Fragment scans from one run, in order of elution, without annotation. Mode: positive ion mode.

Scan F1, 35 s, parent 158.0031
|| idx || Peak m/z || Intensity ||
|| 1 || 125.003 || 999 ||
|| 2 || 106.992 || 741 ||
|| 3 || 97.008 || 574 ||
|| 4 || 78.997 || 224 ||
|| 5 || 111.968 || 180 ||
|| 6 || 130.017 || 61 ||
|| 7 || 102.022 || 48 ||

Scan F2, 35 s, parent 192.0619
|| idx || Peak m/z || Intensity ||
|| 1 || 128.019 || 999 ||
|| 2 || 110.009 || 276 ||
|| 3 || 100.024 || 147 ||
|| 4 || 146.030 || 107 ||
|| 5 || 82.014 || 80 ||
|| 6 || 151.035 || 52 ||

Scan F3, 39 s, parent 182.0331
|| idx || Peak m/z || Intensity ||
|| 1 || 117.991 || 999 ||
|| 2 || 136.001 || 647 ||
|| 3 || 99.980 || 197 ||
|| 4 || 141.006 || 125 ||
|| 5 || 159.017 || 87 ||

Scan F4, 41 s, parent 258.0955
|| idx || Peak m/z || Intensity ||
|| 1 || 217.069 || 999 ||
|| 2 || 258.094 || 913 ||
|| 3 || 193.997 || 309 ||
|| 4 || 163.986 || 178 ||
|| 5 || 212.008 || 146 ||
|| 6 || 198.112 || 66 ||
|| 7 || 226.069 || 57 ||
|| 8 || 240.083 || 50 ||
|| 9 || 181.996 || 45 ||

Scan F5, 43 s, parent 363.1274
|| idx || Peak m/z || Intensity ||
|| 1 || 363.126 || 999 ||
|| 2 || 80.948 || 234 ||
|| 3 || 82.945 || 110 ||
|| 4 || 217.068 || 64 ||
|| 5 || 331.097 || 57 ||
|| 6 || 95.049 || 51 ||
|| 7 || 164.920 || 47 ||
|| 8 || 156.954 || 45 ||
|| 9 || 166.023 || 42 ||
|| 10 || 107.108 || 38 ||

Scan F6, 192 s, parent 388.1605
|| idx || Peak m/z || Intensity ||
|| 1 || 353.123 || 999 ||
|| 2 || 89.060 || 967 ||
|| 3 || 335.113 || 804 ||
|| 4 || 133.086 || 663 ||
|| 5 || 307.118 || 610 ||
|| 6 || 289.108 || 577 ||
|| 7 || 317.102 || 430 ||
|| 8 || 325.129 || 339 ||
|| 9 || 327.202 || 328 ||
|| 10 || 245.117 || 323 ||
|| 11 || 325.092 || 309 ||
|| 12 || 243.103 || 289 ||
|| 13 || 353.086 || 287 ||
|| 14 || 307.081 || 286 ||
|| 15 || 275.091 || 286 ||
|| 16 || 247.098 || 282 ||
|| 17 || 87.044 || 280 ||
|| 18 || 261.113 || 278 ||
|| 19 || 335.151 || 252 ||
|| 20 || 173.096 || 251 ||
|| 21 || 371.134 || 247 ||
|| 22 || 215.107 || 243 ||

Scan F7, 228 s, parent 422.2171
|| idx || Peak m/z || Intensity ||
|| 1 || 422.221 || 999 ||
|| 2 || 301.118 || 130 ||
|| 3 || 404.136 || 102 ||
|| 4 || 283.107 || 96 ||
|| 5 || 255.112 || 87 ||
|| 6 || 95.049 || 83 ||
|| 7 || 192.102 || 77 ||
|| 8 || 167.071 || 76 ||
|| 9 || 115.086 || 75 ||
|| 10 || 125.060 || 63 ||
|| 11 || 114.055 || 60 ||
|| 12 || 135.081 || 57 ||
|| 13 || 91.054 || 57 ||
|| 14 || 109.065 || 56 ||
|| 15 || 386.200 || 55 ||
|| 16 || 111.044 || 52 ||
|| 17 || 126.055 || 51 ||
|| 18 || 83.050 || 49 ||
|| 19 || 165.055 || 48 ||
|| 20 || 187.074 || 48 ||
|| 21 || 131.086 || 47 ||
|| 22 || 79.055 || 47 ||

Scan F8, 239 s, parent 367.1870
|| idx || Peak m/z || Intensity ||
|| 1 || 367.188 || 999 ||
|| 2 || 303.125 || 138 ||
|| 3 || 349.176 || 134 ||
|| 4 || 349.133 || 122 ||
|| 5 || 164.071 || 108 ||
|| 6 || 257.118 || 85 ||
|| 7 || 215.106 || 84 ||
|| 8 || 243.101 || 84 ||
|| 9 || 331.120 || 80 ||
|| 10 || 233.131 || 76 ||
|| 11 || 285.114 || 74 ||
|| 12 || 109.065 || 71 ||
|| 13 || 335.124 || 70 ||
|| 14 || 221.130 || 66 ||
|| 15 || 157.101 || 65 ||
|| 16 || 201.090 || 64 ||
|| 17 || 199.112 || 64 ||
|| 18 || 173.096 || 63 ||
|| 19 || 321.136 || 63 ||
|| 20 || 119.086 || 61 ||
|| 21 || 163.075 || 61 ||
|| 22 || 229.121 || 59 ||

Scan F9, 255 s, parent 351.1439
|| idx || Peak m/z || Intensity ||
|| 1 || 333.140 || 999 ||
|| 2 || 287.129 || 852 ||
|| 3 || 319.128 || 725 ||
|| 4 || 164.071 || 706 ||
|| 5 || 245.116 || 546 ||
|| 6 || 152.071 || 529 ||
|| 7 || 305.142 || 518 ||
|| 8 || 227.106 || 516 ||
|| 9 || 241.122 || 496 ||
|| 10 || 199.112 || 489 ||
|| 11 || 185.096 || 485 ||
|| 12 || 157.101 || 477 ||
|| 13 || 109.065 || 458 ||
|| 14 || 315.124 || 450 ||
|| 15 || 145.101 || 436 ||
|| 16 || 159.080 || 414 ||
|| 17 || 171.117 || 410 ||
|| 18 || 269.118 || 406 ||
|| 19 || 259.134 || 401 ||
|| 20 || 173.096 || 397 ||
|| 21 || 273.115 || 387 ||
|| 22 || 333.182 || 380 ||

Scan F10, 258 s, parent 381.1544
|| idx || Peak m/z || Intensity ||
|| 1 || 363.147 || 999 ||
|| 2 || 317.140 || 862 ||
|| 3 || 299.129 || 780 ||
|| 4 || 229.123 || 716 ||
|| 5 || 349.140 || 710 ||
|| 6 || 157.101 || 658 ||
|| 7 || 257.116 || 610 ||
|| 8 || 109.065 || 605 ||
|| 9 || 215.106 || 575 ||
|| 10 || 345.135 || 568 ||
|| 11 || 173.096 || 551 ||
|| 12 || 271.133 || 512 ||
|| 13 || 95.049 || 501 ||
|| 14 || 143.086 || 488 ||
|| 15 || 171.117 || 473 ||
|| 16 || 145.101 || 464 ||
|| 17 || 185.096 || 449 ||
|| 18 || 243.101 || 447 ||
|| 19 || 121.065 || 442 ||
|| 20 || 211.112 || 438 ||
|| 21 || 201.091 || 438 ||
|| 22 || 169.101 || 438 ||

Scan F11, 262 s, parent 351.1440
|| idx || Peak m/z || Intensity ||
|| 1 || 333.139 || 999 ||
|| 2 || 319.130 || 920 ||
|| 3 || 287.129 || 846 ||
|| 4 || 301.118 || 583 ||
|| 5 || 171.117 || 556 ||
|| 6 || 152.071 || 542 ||
|| 7 || 157.102 || 532 ||
|| 8 || 227.106 || 487 ||
|| 9 || 164.070 || 485 ||
|| 10 || 315.125 || 475 ||
|| 11 || 259.134 || 448 ||
|| 12 || 199.112 || 442 ||
|| 13 || 241.121 || 427 ||
|| 14 || 305.142 || 420 ||
|| 15 || 143.086 || 395 ||
|| 16 || 173.096 || 384 ||
|| 17 || 273.117 || 375 ||
|| 18 || 189.091 || 374 ||
|| 19 || 185.096 || 372 ||
|| 20 || 109.065 || 368 ||
|| 21 || 145.101 || 361 ||
|| 22 || 269.118 || 358 ||

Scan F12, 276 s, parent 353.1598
|| idx || Peak m/z || Intensity ||
|| 1 || 289.144 || 999 ||
|| 2 || 335.152 || 948 ||
|| 3 || 317.140 || 832 ||
|| 4 || 271.133 || 818 ||
|| 5 || 229.122 || 812 ||
|| 6 || 243.138 || 763 ||
|| 7 || 289.108 || 755 ||
|| 8 || 201.091 || 676 ||
|| 9 || 157.101 || 643 ||
|| 10 || 159.117 || 636 ||
|| 11 || 173.096 || 629 ||
|| 12 || 145.102 || 621 ||
|| 13 || 215.107 || 619 ||
|| 14 || 109.065 || 605 ||
|| 15 || 187.112 || 601 ||
|| 16 || 243.101 || 593 ||
|| 17 || 171.117 || 532 ||
|| 18 || 105.070 || 530 ||
|| 19 || 335.110 || 530 ||
|| 20 || 201.128 || 526 ||
|| 21 || 247.132 || 519 ||
|| 22 || 321.145 || 513 ||

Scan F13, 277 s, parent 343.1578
|| idx || Peak m/z || Intensity ||
|| 1 || 343.159 || 999 ||
|| 2 || 119.086 || 113 ||
|| 3 || 283.137 || 113 ||
|| 4 || 91.054 || 94 ||
|| 5 || 133.101 || 92 ||
|| 6 || 161.096 || 88 ||
|| 7 || 105.070 || 81 ||
|| 8 || 159.080 || 76 ||
|| 9 || 157.101 || 73 ||
|| 10 || 279.123 || 71 ||
|| 11 || 247.096 || 65 ||
|| 12 || 109.065 || 64 ||
|| 13 || 205.086 || 63 ||
|| 14 || 145.101 || 63 ||
|| 15 || 215.107 || 61 ||
|| 16 || 261.112 || 61 ||
|| 17 || 123.081 || 60 ||
|| 18 || 177.091 || 60 ||
|| 19 || 219.101 || 60 ||
|| 20 || 95.049 || 58 ||
|| 21 || 143.086 || 58 ||
|| 22 || 221.117 || 57 ||

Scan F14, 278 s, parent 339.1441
|| idx || Peak m/z || Intensity ||
|| 1 || 275.128 || 999 ||
|| 2 || 321.135 || 904 ||
|| 3 || 303.123 || 868 ||
|| 4 || 173.096 || 800 ||
|| 5 || 229.122 || 744 ||
|| 6 || 215.107 || 719 ||
|| 7 || 257.117 || 641 ||
|| 8 || 145.101 || 611 ||
|| 9 || 159.117 || 573 ||
|| 10 || 293.141 || 541 ||
|| 11 || 187.112 || 537 ||
|| 12 || 119.085 || 523 ||
|| 13 || 159.081 || 503 ||
|| 14 || 243.101 || 486 ||
|| 15 || 157.101 || 473 ||
|| 16 || 177.091 || 471 ||
|| 17 || 201.091 || 466 ||
|| 18 || 105.070 || 460 ||
|| 19 || 303.160 || 450 ||
|| 20 || 171.117 || 447 ||
|| 21 || 133.101 || 429 ||
|| 22 || 131.085 || 425 ||

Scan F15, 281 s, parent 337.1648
|| idx || Peak m/z || Intensity ||
|| 1 || 319.158 || 999 ||
|| 2 || 273.114 || 916 ||
|| 3 || 319.121 || 846 ||
|| 4 || 301.144 || 765 ||
|| 5 || 157.102 || 697 ||
|| 6 || 273.149 || 663 ||
|| 7 || 245.115 || 659 ||
|| 8 || 277.145 || 641 ||
|| 9 || 173.096 || 623 ||
|| 10 || 187.112 || 609 ||
|| 11 || 185.096 || 607 ||
|| 12 || 171.117 || 585 ||
|| 13 || 159.081 || 564 ||
|| 14 || 231.101 || 556 ||
|| 15 || 255.138 || 531 ||
|| 16 || 227.107 || 526 ||
|| 17 || 145.101 || 519 ||
|| 18 || 185.132 || 517 ||
|| 19 || 291.126 || 515 ||
|| 20 || 189.090 || 508 ||
|| 21 || 203.106 || 497 ||
|| 22 || 105.070 || 487 ||

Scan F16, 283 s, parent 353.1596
|| idx || Peak m/z || Intensity ||
|| 1 || 335.152 || 999 ||
|| 2 || 317.139 || 966 ||
|| 3 || 271.133 || 906 ||
|| 4 || 289.144 || 877 ||
|| 5 || 215.107 || 639 ||
|| 6 || 173.096 || 620 ||
|| 7 || 229.123 || 613 ||
|| 8 || 289.108 || 585 ||
|| 9 || 187.112 || 575 ||
|| 10 || 157.101 || 568 ||
|| 11 || 145.101 || 557 ||
|| 12 || 109.065 || 532 ||
|| 13 || 201.091 || 531 ||
|| 14 || 171.117 || 527 ||
|| 15 || 243.138 || 513 ||
|| 16 || 243.101 || 512 ||
|| 17 || 119.086 || 504 ||
|| 18 || 159.117 || 504 ||
|| 19 || 201.127 || 480 ||
|| 20 || 161.096 || 480 ||
|| 21 || 257.117 || 457 ||
|| 22 || 203.106 || 450 ||

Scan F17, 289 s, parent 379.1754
|| idx || Peak m/z || Intensity ||
|| 1 || 361.125 || 999 ||
|| 2 || 315.124 || 967 ||
|| 3 || 361.173 || 951 ||
|| 4 || 315.161 || 746 ||
|| 5 || 269.117 || 740 ||
|| 6 || 241.122 || 689 ||
|| 7 || 109.065 || 687 ||
|| 8 || 333.135 || 685 ||
|| 9 || 199.111 || 672 ||
|| 10 || 227.107 || 652 ||
|| 11 || 255.137 || 650 ||
|| 12 || 157.101 || 639 ||
|| 13 || 343.155 || 629 ||
|| 14 || 185.097 || 618 ||
|| 15 || 135.081 || 612 ||
|| 16 || 297.149 || 609 ||
|| 17 || 287.129 || 607 ||
|| 18 || 171.117 || 587 ||
|| 19 || 145.101 || 582 ||
|| 20 || 173.096 || 576 ||
|| 21 || 95.049 || 546 ||
|| 22 || 169.101 || 541 ||

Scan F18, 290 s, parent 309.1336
|| idx || Peak m/z || Intensity ||
|| 1 || 291.125 || 999 ||
|| 2 || 245.117 || 886 ||
|| 3 || 203.106 || 725 ||
|| 4 || 231.101 || 710 ||
|| 5 || 217.122 || 670 ||
|| 6 || 157.101 || 642 ||
|| 7 || 175.112 || 640 ||
|| 8 || 263.129 || 610 ||
|| 9 || 161.096 || 599 ||
|| 10 || 273.113 || 598 ||
|| 11 || 185.096 || 573 ||
|| 12 || 277.118 || 572 ||
|| 13 || 189.091 || 563 ||
|| 14 || 159.117 || 560 ||
|| 15 || 119.086 || 553 ||
|| 16 || 145.101 || 525 ||
|| 17 || 171.117 || 507 ||
|| 18 || 291.165 || 506 ||
|| 19 || 173.096 || 499 ||
|| 20 || 199.112 || 476 ||
|| 21 || 273.149 || 475 ||
|| 22 || 159.080 || 442 ||

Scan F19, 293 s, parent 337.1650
|| idx || Peak m/z || Intensity ||
|| 1 || 164.071 || 999 ||
|| 2 || 319.159 || 633 ||
|| 3 || 273.149 || 610 ||
|| 4 || 157.101 || 557 ||
|| 5 || 301.144 || 554 ||
|| 6 || 171.117 || 484 ||
|| 7 || 319.121 || 476 ||
|| 8 || 145.101 || 440 ||
|| 9 || 124.076 || 439 ||
|| 10 || 255.138 || 415 ||
|| 11 || 273.114 || 403 ||
|| 12 || 245.119 || 383 ||
|| 13 || 291.124 || 382 ||
|| 14 || 185.097 || 379 ||
|| 15 || 173.096 || 375 ||
|| 16 || 109.065 || 374 ||
|| 17 || 227.107 || 368 ||
|| 18 || 161.096 || 366 ||
|| 19 || 203.106 || 350 ||
|| 20 || 187.111 || 348 ||
|| 21 || 305.150 || 346 ||
|| 22 || 105.070 || 340 ||

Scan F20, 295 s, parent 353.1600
|| idx || Peak m/z || Intensity ||
|| 1 || 289.144 || 999 ||
|| 2 || 353.164 || 915 ||
|| 3 || 335.152 || 860 ||
|| 4 || 317.139 || 854 ||
|| 5 || 271.133 || 785 ||
|| 6 || 173.096 || 715 ||
|| 7 || 289.108 || 703 ||
|| 8 || 229.122 || 698 ||
|| 9 || 215.107 || 677 ||
|| 10 || 145.101 || 641 ||
|| 11 || 119.086 || 603 ||
|| 12 || 243.138 || 588 ||
|| 13 || 109.065 || 567 ||
|| 14 || 187.112 || 565 ||
|| 15 || 157.102 || 551 ||
|| 16 || 161.096 || 522 ||
|| 17 || 267.186 || 520 ||
|| 18 || 201.091 || 513 ||
|| 19 || 159.080 || 507 ||
|| 20 || 307.155 || 498 ||
|| 21 || 159.117 || 490 ||
|| 22 || 261.113 || 481 ||

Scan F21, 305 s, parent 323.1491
|| idx || Peak m/z || Intensity ||
|| 1 || 291.135 || 999 ||
|| 2 || 305.141 || 962 ||
|| 3 || 259.133 || 896 ||
|| 4 || 109.065 || 658 ||
|| 5 || 157.101 || 632 ||
|| 6 || 287.129 || 586 ||
|| 7 || 203.107 || 558 ||
|| 8 || 245.116 || 556 ||
|| 9 || 171.117 || 545 ||
|| 10 || 161.096 || 541 ||
|| 11 || 277.144 || 526 ||
|| 12 || 199.112 || 525 ||
|| 13 || 217.122 || 524 ||
|| 14 || 159.117 || 504 ||
|| 15 || 145.101 || 496 ||
|| 16 || 175.112 || 485 ||
|| 17 || 231.101 || 481 ||
|| 18 || 173.096 || 470 ||
|| 19 || 231.138 || 464 ||
|| 20 || 213.128 || 458 ||
|| 21 || 119.085 || 455 ||
|| 22 || 147.080 || 449 ||

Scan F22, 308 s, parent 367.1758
|| idx || Peak m/z || Intensity ||
|| 1 || 303.124 || 999 ||
|| 2 || 349.127 || 862 ||
|| 3 || 331.155 || 743 ||
|| 4 || 171.117 || 742 ||
|| 5 || 157.102 || 710 ||
|| 6 || 285.149 || 695 ||
|| 7 || 109.065 || 695 ||
|| 8 || 173.096 || 694 ||
|| 9 || 243.138 || 669 ||
|| 10 || 215.107 || 656 ||
|| 11 || 187.112 || 639 ||
|| 12 || 229.122 || 619 ||
|| 13 || 201.091 || 616 ||
|| 14 || 119.086 || 598 ||
|| 15 || 243.102 || 591 ||
|| 16 || 257.118 || 589 ||
|| 17 || 285.113 || 583 ||
|| 18 || 331.118 || 569 ||
|| 19 || 135.081 || 560 ||
|| 20 || 145.101 || 548 ||
|| 21 || 303.160 || 547 ||
|| 22 || 131.086 || 539 ||

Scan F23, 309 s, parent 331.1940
|| idx || Peak m/z || Intensity ||
|| 1 || 331.195 || 999 ||
|| 2 || 135.081 || 146 ||
|| 3 || 93.070 || 133 ||
|| 4 || 107.086 || 129 ||
|| 5 || 173.133 || 126 ||
|| 6 || 81.070 || 113 ||
|| 7 || 121.065 || 107 ||
|| 8 || 95.085 || 99 ||
|| 9 || 145.101 || 93 ||
|| 10 || 121.101 || 85 ||
|| 11 || 131.086 || 82 ||
|| 12 || 95.049 || 82 ||
|| 13 || 163.075 || 76 ||
|| 14 || 105.070 || 75 ||
|| 15 || 109.065 || 71 ||
|| 16 || 119.086 || 70 ||
|| 17 || 79.054 || 66 ||
|| 18 || 171.117 || 66 ||
|| 19 || 123.117 || 66 ||
|| 20 || 313.152 || 65 ||
|| 21 || 313.110 || 62 ||
|| 22 || 91.054 || 59 ||

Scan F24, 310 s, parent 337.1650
|| idx || Peak m/z || Intensity ||
|| 1 || 273.149 || 999 ||
|| 2 || 301.144 || 936 ||
|| 3 || 337.167 || 923 ||
|| 4 || 319.155 || 894 ||
|| 5 || 173.096 || 780 ||
|| 6 || 319.118 || 737 ||
|| 7 || 157.101 || 724 ||
|| 8 || 273.113 || 715 ||
|| 9 || 255.138 || 694 ||
|| 10 || 145.101 || 687 ||
|| 11 || 159.117 || 641 ||
|| 12 || 187.112 || 619 ||
|| 13 || 231.102 || 606 ||
|| 14 || 171.117 || 601 ||
|| 15 || 161.096 || 571 ||
|| 16 || 291.123 || 553 ||
|| 17 || 185.096 || 552 ||
|| 18 || 143.086 || 551 ||
|| 19 || 231.138 || 551 ||
|| 20 || 185.133 || 547 ||
|| 21 || 203.107 || 531 ||
|| 22 || 217.122 || 526 ||

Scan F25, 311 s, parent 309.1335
|| idx || Peak m/z || Intensity ||
|| 1 || 291.125 || 999 ||
|| 2 || 309.136 || 878 ||
|| 3 || 245.117 || 851 ||
|| 4 || 203.107 || 721 ||
|| 5 || 217.122 || 717 ||
|| 6 || 161.096 || 673 ||
|| 7 || 159.117 || 628 ||
|| 8 || 263.128 || 620 ||
|| 9 || 157.101 || 607 ||
|| 10 || 119.086 || 593 ||
|| 11 || 175.112 || 572 ||
|| 12 || 145.101 || 560 ||
|| 13 || 141.091 || 559 ||
|| 14 || 231.100 || 535 ||
|| 15 || 273.113 || 532 ||
|| 16 || 171.117 || 518 ||
|| 17 || 109.065 || 492 ||
|| 18 || 189.090 || 478 ||
|| 19 || 185.096 || 469 ||
|| 20 || 245.153 || 450 ||
|| 21 || 199.112 || 447 ||
|| 22 || 133.101 || 438 ||

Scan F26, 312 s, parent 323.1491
|| idx || Peak m/z || Intensity ||
|| 1 || 259.133 || 999 ||
|| 2 || 323.154 || 910 ||
|| 3 || 305.140 || 907 ||
|| 4 || 287.129 || 708 ||
|| 5 || 171.117 || 701 ||
|| 6 || 157.101 || 664 ||
|| 7 || 217.123 || 591 ||
|| 8 || 231.138 || 573 ||
|| 9 || 159.117 || 572 ||
|| 10 || 109.065 || 550 ||
|| 11 || 203.107 || 549 ||
|| 12 || 119.086 || 545 ||
|| 13 || 173.096 || 541 ||
|| 14 || 161.096 || 526 ||
|| 15 || 199.112 || 523 ||
|| 16 || 245.116 || 519 ||
|| 17 || 175.112 || 508 ||
|| 18 || 133.101 || 507 ||
|| 19 || 305.177 || 492 ||
|| 20 || 185.096 || 489 ||
|| 21 || 277.144 || 486 ||
|| 22 || 291.134 || 482 ||

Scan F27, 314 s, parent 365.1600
|| idx || Peak m/z || Intensity ||
|| 1 || 301.144 || 999 ||
|| 2 || 365.163 || 944 ||
|| 3 || 347.152 || 868 ||
|| 4 || 329.138 || 759 ||
|| 5 || 157.101 || 635 ||
|| 6 || 255.137 || 623 ||
|| 7 || 171.117 || 620 ||
|| 8 || 319.155 || 619 ||
|| 9 || 273.149 || 603 ||
|| 10 || 199.112 || 596 ||
|| 11 || 287.129 || 586 ||
|| 12 || 164.070 || 562 ||
|| 13 || 119.086 || 540 ||
|| 14 || 283.134 || 524 ||
|| 15 || 215.107 || 523 ||
|| 16 || 185.133 || 508 ||
|| 17 || 241.122 || 504 ||
|| 18 || 123.081 || 504 ||
|| 19 || 145.101 || 504 ||
|| 20 || 159.117 || 494 ||
|| 21 || 227.107 || 489 ||
|| 22 || 269.117 || 477 ||

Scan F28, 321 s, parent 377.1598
|| idx || Peak m/z || Intensity ||
|| 1 || 377.164 || 999 ||
|| 2 || 313.145 || 906 ||
|| 3 || 359.151 || 719 ||
|| 4 || 105.070 || 603 ||
|| 5 || 157.101 || 599 ||
|| 6 || 267.138 || 526 ||
|| 7 || 109.065 || 525 ||
|| 8 || 171.117 || 507 ||
|| 9 || 341.139 || 494 ||
|| 10 || 253.122 || 494 ||
|| 11 || 285.149 || 477 ||
|| 12 || 331.155 || 460 ||
|| 13 || 135.080 || 457 ||
|| 14 || 95.049 || 456 ||
|| 15 || 185.097 || 431 ||
|| 16 || 271.133 || 418 ||
|| 17 || 83.049 || 396 ||
|| 18 || 211.112 || 396 ||
|| 19 || 147.080 || 392 ||
|| 20 || 93.070 || 392 ||
|| 21 || 159.080 || 386 ||
|| 22 || 295.133 || 384 ||

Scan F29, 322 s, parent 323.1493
|| idx || Peak m/z || Intensity ||
|| 1 || 259.133 || 999 ||
|| 2 || 323.152 || 976 ||
|| 3 || 305.140 || 893 ||
|| 4 || 287.128 || 739 ||
|| 5 || 171.117 || 679 ||
|| 6 || 217.122 || 659 ||
|| 7 || 245.117 || 657 ||
|| 8 || 231.138 || 642 ||
|| 9 || 157.101 || 620 ||
|| 10 || 199.112 || 606 ||
|| 11 || 145.101 || 564 ||
|| 12 || 173.096 || 545 ||
|| 13 || 109.065 || 534 ||
|| 14 || 203.107 || 521 ||
|| 15 || 277.144 || 511 ||
|| 16 || 133.101 || 504 ||
|| 17 || 161.096 || 500 ||
|| 18 || 213.128 || 478 ||
|| 19 || 159.117 || 475 ||
|| 20 || 241.123 || 469 ||
|| 21 || 189.091 || 463 ||
|| 22 || 107.086 || 459 ||

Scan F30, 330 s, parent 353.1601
|| idx || Peak m/z || Intensity ||
|| 1 || 289.144 || 999 ||
|| 2 || 335.151 || 930 ||
|| 3 || 317.139 || 781 ||
|| 4 || 229.122 || 708 ||
|| 5 || 187.112 || 703 ||
|| 6 || 119.086 || 683 ||
|| 7 || 173.096 || 680 ||
|| 8 || 271.133 || 674 ||
|| 9 || 243.139 || 592 ||
|| 10 || 161.096 || 575 ||
|| 11 || 159.117 || 573 ||
|| 12 || 252.132 || 573 ||
|| 13 || 145.101 || 570 ||
|| 14 || 215.107 || 557 ||
|| 15 || 275.128 || 520 ||
|| 16 || 109.065 || 520 ||
|| 17 || 307.155 || 512 ||
|| 18 || 135.081 || 503 ||
|| 19 || 175.112 || 498 ||
|| 20 || 133.101 || 497 ||
|| 21 || 107.086 || 494 ||
|| 22 || 257.118 || 477 ||

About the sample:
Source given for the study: environmental samples
MS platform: Q Exactive
Material: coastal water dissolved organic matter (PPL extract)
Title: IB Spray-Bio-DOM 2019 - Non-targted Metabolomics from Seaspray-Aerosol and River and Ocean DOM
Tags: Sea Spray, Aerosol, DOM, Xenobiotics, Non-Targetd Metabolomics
